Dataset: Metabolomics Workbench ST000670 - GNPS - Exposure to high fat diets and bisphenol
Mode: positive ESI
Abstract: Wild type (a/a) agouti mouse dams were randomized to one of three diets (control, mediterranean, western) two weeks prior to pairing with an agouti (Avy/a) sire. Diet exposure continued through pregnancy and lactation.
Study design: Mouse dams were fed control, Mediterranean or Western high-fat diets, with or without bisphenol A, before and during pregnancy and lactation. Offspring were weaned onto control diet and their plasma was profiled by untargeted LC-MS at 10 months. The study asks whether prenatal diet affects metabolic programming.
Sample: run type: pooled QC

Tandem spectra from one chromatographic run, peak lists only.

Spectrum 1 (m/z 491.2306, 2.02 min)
[57.0722, 1]; [117.0096, 4]; [133.0877, 2]; [147.0184, 2]; [151.1144, 2]; [165.0293, 12];
[177.1124, 2]; [183.0417, 19]; [184.0700, 2]; [195.1158, 1]; [215.0923, 3]; [228.2749, 1];
[229.0004, 32]; [239.1477, 35]; [243.8820, 1]; [266.2841, 12]; [284.2939, 10]; [289.0553, 1];
[319.2879, 3]; [364.2587, 3]; [379.1006, 13]; [420.2885, 7]; [421.3506, 14]; [435.1672, 100];
[438.2964, 38]; [438.3785, 25]; [491.2355, 10]

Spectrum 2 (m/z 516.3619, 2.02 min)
[104.1062, 2]; [124.9991, 8]; [163.0165, 1]; [184.0731, 100]; [258.1110, 2]; [327.2890, 11];
[413.2631, 1]; [433.2701, 4]; [457.2874, 8]; [492.3416, 23]; [510.3525, 44]; [516.3608, 25]

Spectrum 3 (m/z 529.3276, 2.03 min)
[104.1075, 3]; [133.0856, 15]; [135.0889, 1]; [177.1115, 9]; [221.1389, 2]; [223.0536, 2];
[239.1476, 3]; [240.1021, 1]; [241.0700, 2]; [283.1745, 5]; [327.2011, 81]; [327.2907, 2];
[328.2052, 3]; [329.2046, 4]; [330.2047, 3]; [433.2083, 2]; [453.1151, 2]; [463.2180, 2];
[492.2751, 2]; [492.3434, 4]; [509.1823, 3]; [509.4011, 13]; [512.4085, 2]; [526.4294, 100];
[526.4700, 1]; [529.3223, 2]

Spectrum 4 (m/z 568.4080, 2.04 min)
[104.1071, 2]; [184.0720, 16]; [489.2378, 1]; [492.3431, 6]; [510.3538, 100]; [530.3568, 2];
[531.2738, 1]; [548.3084, 4]; [548.3688, 16]; [568.4050, 10]

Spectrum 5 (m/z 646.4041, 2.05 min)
[124.9994, 1]; [184.0721, 26]; [510.3497, 1]; [510.3688, 1]; [575.2852, 1]; [575.4089, 56];
[586.2734, 1]; [586.3114, 1]; [608.3154, 1]; [646.4045, 100]

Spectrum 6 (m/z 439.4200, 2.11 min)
[88.1123, 3]; [89.0600, 16]; [90.0629, 3]; [133.0856, 33]; [134.0886, 10]; [147.0195, 2];
[147.1157, 3]; [151.0966, 3]; [152.0983, 2]; [165.0347, 1]; [177.1109, 7]; [178.1148, 4];
[195.1213, 3]; [196.1258, 2]; [215.1429, 3]; [223.0526, 4]; [239.1478, 100]; [240.1511, 70];
[241.0620, 1]; [244.9944, 5]; [267.2917, 1]; [271.2043, 2]; [279.1135, 3]; [321.0278, 9];
[335.1736, 3]; [352.3129, 1]; [377.0909, 16]; [421.3360, 1]; [421.3510, 2]; [422.3546, 58];
[433.1526, 61]

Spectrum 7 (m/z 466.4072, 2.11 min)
[89.0594, 2]; [133.0833, 7]; [134.0928, 2]; [151.0729, 1]; [151.0970, 1]; [177.1111, 3];
[177.1265, 2]; [178.1133, 2]; [195.1178, 2]; [213.0490, 1]; [222.1434, 1]; [239.1487, 60];
[240.1508, 40]; [267.2832, 1]; [321.0254, 1]; [335.1682, 1]; [352.3222, 1]; [377.0916, 4];
[413.3440, 2]; [421.3032, 3]; [421.3509, 3]; [422.3541, 38]; [431.0989, 1]; [431.3428, 2];
[433.1541, 16]; [439.3017, 1]; [439.3811, 64]; [439.4237, 2]; [442.8141, 1]; [449.3647, 1];
[466.4096, 100]

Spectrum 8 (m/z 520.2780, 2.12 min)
[104.1065, 2]; [147.0203, 15]; [147.1174, 2]; [161.0962, 1]; [165.0303, 8]; [175.0135, 5];
[184.0736, 8]; [215.1440, 2]; [223.0530, 5]; [241.0623, 7]; [244.9960, 2]; [254.9803, 2];
[271.2045, 3]; [279.1154, 4]; [283.1102, 1]; [313.1197, 4]; [320.0121, 1]; [321.0292, 74];
[335.1768, 4]; [347.0784, 1]; [375.8909, 1]; [377.0910, 100]; [381.0935, 1]; [433.1530, 33];
[437.1447, 1]; [447.1924, 6]; [489.2164, 28]; [502.3314, 2]; [503.2548, 13]; [506.2456, 4];
[520.2726, 1]

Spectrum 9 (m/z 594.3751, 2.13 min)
[184.0724, 12]; [512.1985, 2]; [559.4666, 1]; [589.3257, 100]; [594.3737, 30]

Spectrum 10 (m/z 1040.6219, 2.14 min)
[184.0717, 1]; [492.3431, 2]; [508.3766, 3]; [509.3772, 3]; [510.3543, 100]; [531.2760, 2];
[532.2734, 1]; [533.2806, 1]; [534.2823, 1]; [553.2541, 12]; [618.1817, 4]; [618.3766, 27];
[1040.6255, 17]

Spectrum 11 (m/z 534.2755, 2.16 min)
[244.9967, 4]; [321.0281, 6]; [335.1768, 2]; [377.0918, 18]; [433.1540, 100]; [471.2848, 5];
[478.2112, 3]; [489.2148, 6]; [530.3620, 8]; [534.2744, 53]

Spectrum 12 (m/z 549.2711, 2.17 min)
[119.0860, 28]; [120.0890, 10]; [133.0645, 5]; [134.0677, 2]; [236.1512, 1]; [263.1273, 6];
[264.1311, 5]; [307.1178, 2]; [308.1204, 2]; [321.0287, 1]; [377.0908, 3]; [397.2010, 3];
[398.2040, 8]; [411.1794, 2]; [412.1834, 4]; [433.1522, 5]; [489.2154, 4]; [531.2729, 3];
[532.2772, 100]; [534.2731, 1]

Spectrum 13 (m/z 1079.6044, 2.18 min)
[119.0854, 5]; [133.0643, 2]; [263.1267, 2]; [307.1170, 2]; [397.2002, 6]; [398.2037, 4];
[411.1802, 3]; [412.1814, 2]; [531.2739, 98]; [532.2775, 100]; [546.3514, 3]; [547.3547, 5];
[548.3001, 39]; [548.3576, 5]; [549.3030, 39]; [549.3623, 3]; [589.3260, 3]; [590.3290, 6];
[591.3337, 7]; [804.6021, 12]

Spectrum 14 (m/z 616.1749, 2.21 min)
[498.1521, 1]; [553.2554, 7]; [557.1617, 11]; [569.2288, 38]; [569.4153, 1]; [614.2014, 1];
[616.1760, 100]

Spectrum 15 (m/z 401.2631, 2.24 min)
[119.0861, 5]; [120.0922, 1]; [135.1158, 5]; [137.1321, 2]; [139.1134, 2]; [147.1137, 2];
[149.1305, 3]; [151.1479, 3]; [161.1312, 4]; [163.1451, 3]; [167.1414, 1]; [175.1474, 5];
[177.1586, 1]; [189.1628, 4]; [191.1714, 2]; [219.2104, 2]; [245.2263, 35]; [255.2154, 1];
[263.2350, 62]; [265.2716, 2]; [283.2623, 2]; [283.2813, 2]; [291.2978, 2]; [318.2008, 3];
[336.2209, 2]; [337.2729, 92]; [337.3023, 2]; [341.0960, 2]; [355.1074, 2]; [355.2833, 46];
[355.3176, 5]; [372.2569, 4]; [372.3130, 15]; [377.2574, 5]; [384.2180, 2]; [401.2674, 100]

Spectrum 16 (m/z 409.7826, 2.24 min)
[119.0856, 2]; [149.0239, 2]; [240.0984, 9]; [245.2213, 11]; [263.2350, 14]; [301.3016, 5];
[328.1835, 4]; [335.2486, 3]; [337.2739, 38]; [341.2335, 6]; [355.2849, 10]; [355.3103, 2];
[359.2426, 5]; [359.2800, 5]; [372.3080, 6]; [384.2229, 4]; [401.2152, 2]; [401.2664, 89];
[401.3130, 100]; [401.7582, 4]

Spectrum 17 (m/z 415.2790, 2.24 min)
[119.0858, 7]; [184.0744, 1]; [240.1028, 1]; [263.2404, 2]; [295.1925, 14]; [313.2042, 82];
[330.1587, 4]; [331.2159, 100]; [332.2232, 2]; [337.2782, 6]; [345.2256, 1]; [345.2623, 3];
[349.2224, 4]; [355.2174, 13]; [355.2502, 5]; [355.2817, 2]; [356.2554, 1]; [359.2332, 1];
[372.3351, 1]; [373.2249, 19]; [373.2592, 6]; [391.2546, 1]; [401.2658, 13]; [401.3158, 10];
[410.3362, 1]; [415.2821, 87]

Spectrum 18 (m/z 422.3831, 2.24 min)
[127.1146, 1]; [133.0897, 3]; [171.1105, 2]; [184.0777, 1]; [195.1203, 15]; [295.1967, 6];
[313.2035, 63]; [327.2242, 2]; [331.2154, 100]; [331.8937, 1]; [336.2209, 2]; [345.2336, 12];
[349.2266, 5]; [355.2136, 10]; [355.2467, 4]; [373.2229, 10]; [373.2607, 7]; [374.2617, 1];
[377.3150, 1]; [377.3300, 1]; [377.3493, 2]; [401.2690, 3]; [401.3128, 3]; [415.1856, 4];
[415.2102, 2]; [415.2345, 2]; [415.2787, 66]; [422.3832, 47]

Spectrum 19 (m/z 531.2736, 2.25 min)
[91.0550, 1]; [115.0573, 1]; [117.0697, 1]; [119.0856, 56]; [133.0644, 9]; [135.0802, 1];
[157.1013, 1]; [184.0731, 23]; [185.0754, 12]; [186.0771, 7]; [217.1235, 1]; [235.1478, 2];
[237.1635, 1]; [243.0988, 1]; [247.1329, 1]; [261.1115, 2]; [263.1263, 4]; [274.2731, 1];
[275.2742, 1]; [279.1187, 1]; [307.1183, 4]; [341.3073, 1]; [342.3062, 4]; [348.3150, 1];
[397.1997, 7]; [411.1805, 5]; [471.3019, 2]; [472.3069, 9]; [508.3694, 4]; [509.1869, 4];
[524.6907, 1]; [525.3811, 1]; [526.3762, 56]; [526.4250, 2]; [529.5638, 1]; [531.2737, 100]

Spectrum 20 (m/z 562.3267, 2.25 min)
[86.0971, 1]; [119.0859, 1]; [133.0628, 1]; [162.9545, 4]; [263.1293, 1]; [341.3044, 1];
[342.3072, 1]; [397.1998, 1]; [411.1751, 1]; [471.3034, 1]; [472.3081, 2]; [503.2517, 21];
[526.3749, 4]; [531.2715, 17]; [531.3804, 7]; [560.5182, 1]; [562.3253, 100]

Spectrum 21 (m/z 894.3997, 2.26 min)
[521.1387, 3]; [558.1658, 1]; [594.1705, 5]; [612.1780, 1]; [616.1765, 2]; [617.1799, 26];
[626.1631, 1]; [638.1582, 6]; [656.1693, 74]; [672.4296, 1]; [672.5251, 2]; [677.2368, 1];
[677.4807, 43]; [894.4006, 100]

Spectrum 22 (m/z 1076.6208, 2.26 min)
[487.2784, 5]; [521.1414, 2]; [546.3538, 100]; [594.1735, 2]; [656.1688, 28]; [677.4805, 2];
[894.3983, 20]; [1076.6212, 43]

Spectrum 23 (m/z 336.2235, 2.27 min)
[71.9552, 2]; [151.0939, 10]; [245.1561, 10]; [268.2603, 10]; [268.2829, 13]; [295.1911, 42];
[313.2054, 100]; [331.2150, 100]; [333.1685, 11]

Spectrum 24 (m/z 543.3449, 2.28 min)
[180.9628, 1]; [240.1006, 5]; [263.2336, 1]; [313.2067, 5]; [314.2047, 3]; [331.2132, 5];
[332.2313, 1]; [333.3075, 1]; [341.3083, 4]; [345.2420, 1]; [355.2816, 37]; [373.2249, 2];
[373.2624, 2]; [378.2680, 100]; [378.3499, 5]; [378.3612, 4]; [416.2080, 3]; [477.2327, 5];
[484.2571, 2]; [503.2399, 3]; [506.2922, 2]

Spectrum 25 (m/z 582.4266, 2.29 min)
[125.0005, 1]; [146.9808, 12]; [184.0720, 35]; [285.2775, 3]; [341.3038, 41]; [363.2852, 1];
[487.2779, 79]; [506.3551, 2]; [524.3685, 100]; [543.3449, 1]; [546.3510, 77]; [582.4224, 14]

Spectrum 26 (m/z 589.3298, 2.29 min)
[59.0623, 20]; [184.0716, 18]; [311.2521, 1]; [341.3033, 2]; [487.2781, 10]; [506.3727, 2];
[524.3691, 52]; [531.2786, 2]; [543.3431, 1]; [546.3514, 12]; [582.2692, 1]; [582.4215, 3];
[587.4459, 1]; [589.3256, 100]

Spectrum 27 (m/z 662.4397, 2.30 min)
[184.0723, 17]; [415.2534, 2]; [557.1527, 1]; [573.4130, 4]; [591.4270, 3]; [616.1757, 11];
[617.1789, 5]; [628.4960, 11]; [633.1821, 3]; [633.4517, 100]; [662.4363, 67]

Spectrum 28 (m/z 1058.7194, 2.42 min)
[327.2016, 7]; [487.2793, 2]; [506.3591, 1]; [523.4192, 1]; [524.3701, 23]; [525.3755, 3];
[538.3842, 1]; [540.4462, 16]; [546.3524, 12]; [547.3556, 2]; [1047.7338, 100]; [1048.7362, 24];
[1058.7218, 31]

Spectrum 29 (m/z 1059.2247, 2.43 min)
[184.0719, 1]; [487.2788, 2]; [506.3575, 1]; [524.3698, 24]; [525.3717, 9]; [526.3771, 1];
[538.3864, 1]; [546.3530, 13]; [547.3559, 4]; [627.4672, 1]; [797.5379, 1]; [1047.7341, 70];
[1048.7396, 65]; [1049.7407, 10]; [1059.2252, 100]

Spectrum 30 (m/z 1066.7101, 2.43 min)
[104.1072, 1]; [524.3702, 1]; [538.3867, 1]; [805.0289, 2]; [805.5281, 1]; [982.5792, 1];
[1047.7341, 3]; [1048.7351, 2]; [1058.7242, 5]; [1059.2225, 21]; [1059.7240, 8]; [1063.2875, 1];
[1063.7924, 1]; [1066.7119, 100]

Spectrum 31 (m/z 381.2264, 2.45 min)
[321.2093, 18]; [339.2201, 100]; [340.2248, 1]; [346.2680, 1]; [353.2367, 3]; [357.2305, 15];
[362.2366, 1]

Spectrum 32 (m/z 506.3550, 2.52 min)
[86.0975, 1]; [124.9998, 1]; [133.0858, 2]; [147.0202, 1]; [163.0145, 2]; [177.1122, 3];
[181.0248, 1]; [184.0724, 4]; [195.1219, 1]; [239.1467, 1]; [283.1742, 31]; [321.0270, 2];
[335.1769, 1]; [343.3116, 1]; [377.0916, 7]; [433.1530, 4]; [445.2556, 1]; [447.2846, 5];
[462.2572, 1]; [463.2628, 3]; [471.3533, 1]; [478.3212, 1]; [479.3925, 9]; [489.2156, 6];
[496.3354, 8]; [496.4195, 50]; [504.7596, 1]; [506.3586, 100]

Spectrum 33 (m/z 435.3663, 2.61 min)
[133.0855, 26]; [177.1123, 23]; [183.1016, 17]; [184.0697, 50]; [195.1239, 17]; [229.0040, 5];
[239.1484, 100]; [435.3660, 41]

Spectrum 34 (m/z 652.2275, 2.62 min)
[147.1166, 1]; [184.0731, 2]; [239.0457, 2]; [295.1099, 1]; [337.0239, 21]; [393.0863, 18];
[469.1181, 12]; [525.1799, 52]; [579.3864, 2]; [581.2430, 100]; [635.2888, 2]; [637.3027, 37]

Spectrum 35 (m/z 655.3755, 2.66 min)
[337.0236, 4]; [338.0272, 2]; [393.0863, 5]; [394.0898, 4]; [469.1175, 2]; [470.1212, 3];
[525.1796, 9]; [526.1823, 17]; [580.3849, 1]; [581.2416, 21]; [582.2439, 55]; [583.2505, 2];
[636.2672, 3]; [637.3046, 16]; [638.3054, 100]; [639.3624, 9]; [639.5872, 2]; [639.7476, 3];
[639.7862, 2]; [639.9557, 8]; [640.1527, 4]; [640.3424, 4]; [640.5539, 1]

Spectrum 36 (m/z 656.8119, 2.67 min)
[337.0235, 4]; [338.0263, 2]; [339.0274, 1]; [393.0860, 3]; [394.0892, 3]; [395.0902, 2];
[469.1165, 1]; [470.1183, 2]; [471.1228, 1]; [525.1785, 5]; [526.1824, 10]; [527.1848, 9];
[528.1877, 2]; [581.2418, 16]; [582.2448, 23]; [583.2480, 40]; [584.2503, 13]; [637.3042, 35];
[638.3079, 14]; [639.3110, 100]; [640.3137, 41]; [654.3301, 5]; [656.8095, 4]

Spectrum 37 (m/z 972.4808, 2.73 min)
[525.1779, 1]; [581.2417, 11]; [582.2448, 1]; [637.3035, 100]; [638.3097, 16]; [654.3307, 29];
[655.3337, 4]; [972.4822, 18]

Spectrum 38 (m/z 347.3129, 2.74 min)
[57.0737, 3]; [59.0612, 5]; [89.0603, 20]; [95.0841, 3]; [133.0862, 3]; [139.0072, 1];
[151.0956, 100]; [157.0122, 9]; [174.9968, 5]; [186.0808, 4]; [199.9932, 4]; [214.0622, 1];
[217.0742, 5]; [220.9665, 1]; [263.0219, 4]; [285.1616, 1]; [287.2245, 4]; [287.2346, 1];
[305.2285, 14]; [307.1227, 3]; [311.2696, 3]; [312.1916, 6]; [329.2628, 11]

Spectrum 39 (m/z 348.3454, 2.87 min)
[55.0572, 1]; [107.0674, 5]; [113.0629, 2]; [119.0847, 3]; [123.1173, 2]; [135.1287, 2];
[143.1008, 1]; [157.0160, 2]; [161.1320, 2]; [165.0403, 3]; [173.1360, 1]; [193.1238, 1];
[195.0142, 1]; [199.1015, 2]; [220.9732, 3]; [227.1781, 1]; [235.1442, 2]; [237.0385, 1];
[239.2355, 1]; [248.1178, 1]; [265.2474, 3]; [285.1907, 3]; [292.9887, 9]; [301.1875, 2];
[303.2878, 2]; [307.2809, 1]; [313.2374, 3]; [313.2725, 9]; [331.2446, 21]; [331.2829, 14];
[331.3109, 3]; [339.1490, 10]; [339.1971, 2]; [339.2517, 2]; [339.2900, 49]; [348.3457, 100]

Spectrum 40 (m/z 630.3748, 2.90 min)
[100.1122, 4]; [119.0848, 3]; [133.0641, 1]; [397.2010, 2]; [498.1512, 2]; [531.2734, 16];
[557.1617, 17]; [616.1740, 100]; [616.3543, 2]; [630.3759, 31]
